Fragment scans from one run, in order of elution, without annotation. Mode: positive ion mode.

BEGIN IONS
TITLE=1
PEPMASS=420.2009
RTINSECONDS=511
220.0867 14
376.3047 17
385.3280 3
402.3130 69
403.2180 100
404.0575 2
END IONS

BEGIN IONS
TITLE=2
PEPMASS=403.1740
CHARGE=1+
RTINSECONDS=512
105.0938 4
193.2256 4
197.2191 4
233.0850 4
243.1889 3
247.1021 5
250.1683 5
263.0798 8
265.1768 8
267.2429 7
271.1691 3
283.1402 70
287.1772 3
297.3033 5
301.2482 4
318.2908 6
319.3813 4
325.2622 7
327.2386 3
329.2173 17
330.2804 3
340.2990 5
341.3992 3
343.1206 15
345.2974 4
347.2544 10
357.3096 25
358.4289 3
359.2858 7
367.3113 12
368.3484 6
371.2853 14
375.3986 3
384.3751 8
385.2738 100
386.3560 31
END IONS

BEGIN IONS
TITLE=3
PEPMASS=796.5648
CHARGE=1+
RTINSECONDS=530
364.2842 16
375.3295 11
398.3717 42
399.4005 38
421.3577 100
479.4632 14
524.5321 17
559.2552 19
566.4050 13
577.6329 17
578.4940 12
589.7230 16
598.1711 14
606.2745 21
611.8108 11
651.2378 14
657.4009 15
658.7313 16
666.5979 20
689.2173 12
695.6580 13
698.7230 35
709.7402 15
711.3850 16
734.1399 41
736.2177 17
736.8333 21
752.4282 24
753.5642 31
761.4343 36
762.9889 14
764.6294 44
765.7255 25
770.3010 13
778.4435 45
779.4840 32
END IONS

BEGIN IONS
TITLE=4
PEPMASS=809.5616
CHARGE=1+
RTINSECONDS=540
261.1519 11
362.2723 28
376.3533 16
402.7867 16
428.0643 19
432.5311 13
433.1948 15
434.3391 100
462.5007 12
479.3914 11
503.5525 24
537.2462 12
545.3348 11
551.0577 18
564.7060 20
574.4031 15
621.6978 11
623.6686 37
624.6089 59
653.2225 14
678.7220 25
679.6737 10
722.9257 12
728.6802 13
734.4159 17
746.3568 9
747.2786 15
749.5881 11
750.4266 14
765.2513 14
766.5560 19
774.8278 10
777.5101 30
791.3612 91
792.6152 19
801.2196 12
END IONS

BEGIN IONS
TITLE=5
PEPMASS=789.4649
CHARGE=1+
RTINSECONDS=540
103.0388 47
104.0426 9
121.0644 5
133.0859 6
165.0950 5
171.1373 100
172.1403 33
184.0733 8
239.1658 4
273.7909 5
277.1833 4
302.1727 7
395.2656 5
414.2047 88
432.2136 11
468.2699 4
470.9915 4
575.4180 4
599.6793 4
604.5348 33
605.7143 4
778.1108 4
789.4547 6
END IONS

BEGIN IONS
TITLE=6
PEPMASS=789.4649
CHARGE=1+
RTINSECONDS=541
414.2572 53
415.3763 3
527.3727 2
603.6118 8
604.6503 100
605.6190 2
704.3998 2
731.4550 3
757.4728 3
759.4331 3
771.4059 9
772.4991 28
773.3311 2
END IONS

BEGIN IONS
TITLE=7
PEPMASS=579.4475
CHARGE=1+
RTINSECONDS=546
143.0655 2
144.0672 100
203.1447 13
204.1115 69
239.1548 7
277.1777 5
309.2086 43
315.1380 9
353.1974 11
485.3889 3
503.3748 10
515.2585 3
518.2407 3
519.4310 83
521.3256 18
544.4709 2
547.3884 100
548.5791 5
560.4365 2
561.3981 13
562.3804 15
568.0223 3
END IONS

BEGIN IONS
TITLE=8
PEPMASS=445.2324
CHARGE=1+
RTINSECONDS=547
255.1744 2
311.2375 3
313.2507 3
329.1821 2
341.1169 6
369.3177 2
371.3116 8
377.3456 3
385.2678 3
387.2705 5
389.2536 2
413.2623 6
426.3432 2
427.3036 21
428.4554 8
429.1455 100
END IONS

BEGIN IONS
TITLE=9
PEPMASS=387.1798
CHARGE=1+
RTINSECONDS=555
97.0619 3
105.0778 100
108.9753 2
119.0371 9
127.0420 20
137.0721 3
145.1174 7
203.1702 3
215.1490 2
233.0758 8
245.0734 5
255.2508 3
263.1051 22
265.1339 16
271.2409 2
281.1516 68
313.1226 3
323.3466 2
327.2477 4
329.3175 3
331.2751 7
351.2184 3
355.1491 5
369.2767 22
370.3120 5
END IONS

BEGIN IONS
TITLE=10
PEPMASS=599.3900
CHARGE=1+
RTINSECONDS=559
159.0577 3
184.1359 5
216.1118 63
216.8128 3
242.1721 2
298.1936 35
302.2070 30
302.8631 2
385.3156 31
406.4508 2
416.2965 37
424.3691 4
467.4234 100
468.2749 2
538.4382 8
539.3744 2
555.6464 2
581.4193 6
END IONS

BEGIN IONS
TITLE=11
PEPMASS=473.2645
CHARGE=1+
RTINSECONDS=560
102.0873 4
185.1167 9
221.2435 5
253.2136 10
265.2498 9
267.1624 6
281.2274 4
283.1661 13
302.2725 6
303.2246 5
325.2958 5
331.2090 7
332.2182 13
333.3056 5
341.3505 5
353.3265 4
370.2786 8
371.2484 37
372.2562 100
373.2970 21
387.2970 6
399.2592 6
409.3622 6
412.3420 5
413.2782 14
415.4376 8
417.3459 7
425.3812 21
426.3924 9
427.3720 7
438.4326 5
441.2870 25
454.3709 12
455.3250 40
456.2527 22
464.0929 4
END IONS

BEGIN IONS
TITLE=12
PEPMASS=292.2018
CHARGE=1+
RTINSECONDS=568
135.1042 4
148.0805 4
149.1153 11
150.0607 10
168.2190 4
169.1315 4
170.1610 6
178.0996 9
187.1732 5
189.1154 8
190.1982 8
191.1843 4
193.2284 4
201.1743 6
206.1555 4
208.1355 8
218.1988 15
219.1408 15
222.1545 6
230.2773 6
232.1703 14
233.2947 5
234.2578 12
235.0334 4
236.1838 15
246.1649 15
248.2813 12
250.2990 10
251.2278 11
256.2935 14
257.1959 6
260.2251 34
263.9921 13
273.2557 11
274.2794 100
275.2276 43
END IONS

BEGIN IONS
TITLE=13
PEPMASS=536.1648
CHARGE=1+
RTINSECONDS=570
147.0651 4
149.0444 60
167.0549 18
221.0835 12
223.0629 8
225.0420 7
239.0942 8
281.0504 58
299.0609 100
326.9645 8
341.0167 7
344.9752 32
355.0688 2
359.0274 14
415.0350 19
END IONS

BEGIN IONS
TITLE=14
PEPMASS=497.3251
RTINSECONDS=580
116.1069 11
119.0484 5
123.0412 10
123.0805 6
123.1172 12
137.0566 5
162.0859 5
165.0894 4
195.0979 10
209.0746 5
239.1280 8
240.1949 7
267.1174 5
275.1634 6
277.1680 6
282.1170 5
283.2420 5
296.2254 6
314.3123 4
341.1517 5
361.1595 15
365.2591 5
367.1883 5
409.2179 7
410.2195 100
437.3124 6
END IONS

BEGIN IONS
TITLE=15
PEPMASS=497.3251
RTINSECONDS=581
253.2147 6
279.1676 6
283.2203 6
296.2716 4
309.2428 5
311.2758 4
323.1460 5
337.2643 8
341.3214 9
349.3028 4
351.3099 4
361.3275 6
365.2685 9
379.2805 4
381.2041 8
391.0594 6
395.3728 4
409.3764 13
410.2747 100
411.0940 5
412.4278 6
419.3876 7
421.4010 5
423.3796 10
437.2776 24
439.3203 26
441.3334 5
451.4608 7
461.4218 9
465.3309 21
467.3153 8
468.7123 5
478.4250 10
479.4390 67
480.3436 18
488.6956 5
END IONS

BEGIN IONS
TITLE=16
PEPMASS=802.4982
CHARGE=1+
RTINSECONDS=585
229.0772 15
283.2552 13
298.2649 15
325.2322 16
385.2169 28
390.2571 12
459.3175 14
463.2217 12
501.2854 12
536.4036 13
547.2654 15
586.0466 12
588.8248 19
609.3397 13
615.6394 15
617.7852 100
672.5715 23
684.6102 15
689.4868 12
713.7061 12
717.4681 26
729.3031 13
742.5834 18
743.6028 35
748.9906 24
755.5298 11
758.2665 27
759.4241 16
766.6503 22
767.5245 38
770.4340 35
771.9373 25
772.8534 19
784.4526 42
785.4324 94
794.1038 19
END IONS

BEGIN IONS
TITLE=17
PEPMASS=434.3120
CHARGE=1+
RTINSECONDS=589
98.9838 7
102.0160 4
105.0694 4
106.9015 4
115.0753 17
129.0905 16
201.1139 3
202.1088 5
249.1587 12
252.2377 3
278.8006 3
302.1715 4
324.0698 3
334.7295 8
334.7729 3
350.2426 46
376.2584 100
416.2889 72
434.3107 49
END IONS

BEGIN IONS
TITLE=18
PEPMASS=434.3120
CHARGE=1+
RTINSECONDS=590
266.2079 3
323.2264 3
332.2498 2
334.6981 18
350.2805 3
372.4398 3
376.2654 60
377.2647 4
384.8157 4
389.2158 5
415.6958 4
416.3438 100
417.3358 35
END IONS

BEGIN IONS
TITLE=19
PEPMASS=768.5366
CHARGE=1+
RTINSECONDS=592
323.2052 11
435.3589 7
479.1376 8
502.3080 21
521.3356 7
533.4438 8
550.3827 10
578.1893 10
582.0717 9
583.5503 12
585.4734 14
587.1963 10
621.3718 10
627.5920 14
638.4863 14
658.3945 10
668.5869 18
669.3790 8
683.4147 11
685.8401 9
687.5691 21
690.4004 10
709.4757 9
710.4479 17
712.5862 10
715.6202 13
724.6329 62
725.6106 17
728.2888 10
733.6396 18
736.5248 50
737.4789 30
750.5647 100
751.6521 27
753.2926 12
759.7765 10
END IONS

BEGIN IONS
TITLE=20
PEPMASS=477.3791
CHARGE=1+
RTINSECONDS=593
102.1280 100
135.1159 3
209.1224 75
309.3393 5
364.3424 10
376.3365 26
377.3680 2
390.3350 14
417.3123 3
419.4442 4
433.2588 2
445.3450 4
458.5414 3
459.3907 15
460.2941 12
477.3785 13
END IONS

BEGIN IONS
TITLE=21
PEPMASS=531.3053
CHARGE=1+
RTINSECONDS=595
265.1244 8
297.1552 9
316.3040 12
341.1804 9
343.3729 7
376.3139 70
387.1982 34
390.3350 9
391.2838 20
392.3702 9
399.3579 12
401.2940 9
411.3688 13
415.3602 15
418.4638 14
419.4692 13
427.2246 9
429.3459 25
430.2837 50
431.3196 18
437.3156 10
443.2547 12
455.2955 16
457.4064 29
470.6892 15
471.3033 34
473.3416 40
484.3861 7
485.3430 11
495.4730 21
496.4426 11
499.3056 69
512.2982 13
513.3513 100
514.3165 32
522.6618 12
END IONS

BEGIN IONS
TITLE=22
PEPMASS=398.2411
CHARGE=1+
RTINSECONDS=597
263.3061 4
267.2754 5
321.3392 4
324.3627 11
325.3022 4
335.3455 17
338.4107 14
339.3726 11
340.3997 11
341.0452 5
342.3072 4
352.3843 4
353.2419 63
362.2985 7
363.4134 19
366.3231 18
380.2874 100
381.3591 85
END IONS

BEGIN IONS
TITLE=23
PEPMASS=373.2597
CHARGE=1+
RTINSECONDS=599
197.0948 3
203.1717 2
227.2746 2
231.1304 3
255.2160 3
262.9533 2
271.1174 5
281.2486 3
285.2459 2
289.2222 2
297.2177 5
299.2642 4
303.2647 4
310.2973 4
313.2496 4
315.3447 6
316.2830 4
317.1330 100
317.9405 3
326.3601 2
327.2496 7
328.2063 3
337.3375 6
341.2309 6
355.2811 65
356.2935 20
357.1823 3
END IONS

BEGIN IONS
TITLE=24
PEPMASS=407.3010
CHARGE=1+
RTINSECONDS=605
304.1721 3
305.2517 5
306.2093 8
307.1934 17
376.3315 4
389.3220 10
390.3085 100
390.9909 5
END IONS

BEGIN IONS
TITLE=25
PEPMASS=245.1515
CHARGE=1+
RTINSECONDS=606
121.0956 3
123.1218 21
133.1445 5
135.1214 6
137.0758 2
143.1143 2
145.0315 4
147.1624 11
149.0685 23
151.1036 4
157.1012 5
159.1187 2
161.1699 13
163.1601 4
167.0793 2
173.2042 8
175.1678 31
177.1435 8
183.1792 5
185.1748 4
187.1845 33
189.0750 39
199.1446 9
201.2387 14
203.1184 54
204.1577 3
209.2076 3
213.0977 5
214.2220 7
216.2101 4
217.1445 74
217.9140 4
227.1665 100
228.2058 12
END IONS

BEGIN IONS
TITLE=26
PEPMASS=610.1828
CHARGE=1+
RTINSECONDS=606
149.0443 15
167.0550 5
221.0835 26
225.0419 3
239.0939 15
266.9981 4
281.0504 12
285.0088 27
299.0609 21
344.9751 5
355.0686 100
400.9836 11
415.0351 11
418.9940 7
489.0530 3
END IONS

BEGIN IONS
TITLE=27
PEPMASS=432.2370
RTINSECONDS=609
98.9839 18
105.0696 55
121.0644 19
129.0542 4
133.0855 6
147.0642 5
149.0590 4
204.1007 5
208.9519 5
216.1219 3
267.1224 5
331.1295 92
348.2266 5
387.1920 100
414.2669 5
END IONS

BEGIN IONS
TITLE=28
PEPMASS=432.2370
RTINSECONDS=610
320.9608 8
323.0009 6
369.3787 2
387.2540 100
400.3944 2
414.3606 10
415.3238 18
END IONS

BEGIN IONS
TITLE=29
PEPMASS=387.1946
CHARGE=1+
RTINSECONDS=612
105.0697 18
175.0150 13
231.0774 8
275.0674 9
331.1298 100
387.1922 12
END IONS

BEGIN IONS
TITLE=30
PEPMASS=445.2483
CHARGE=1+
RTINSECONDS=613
216.2213 4
230.1856 4
255.1547 3
313.2870 3
329.3107 3
341.1789 4
371.3091 5
385.3127 6
387.3685 7
389.3079 2
399.4695 3
413.3487 6
426.3213 3
427.3801 20
428.2761 11
429.1455 100
436.9238 4
END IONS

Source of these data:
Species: Homo sapiens
Instrument: LTQ Orbitrap Velos
Run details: material: primary lung fibroblasts; time: 36 h; treatment: icMERS-CoV infection; method: lipidomics LC-MS/MS, HSST3 column, positive mode
Study: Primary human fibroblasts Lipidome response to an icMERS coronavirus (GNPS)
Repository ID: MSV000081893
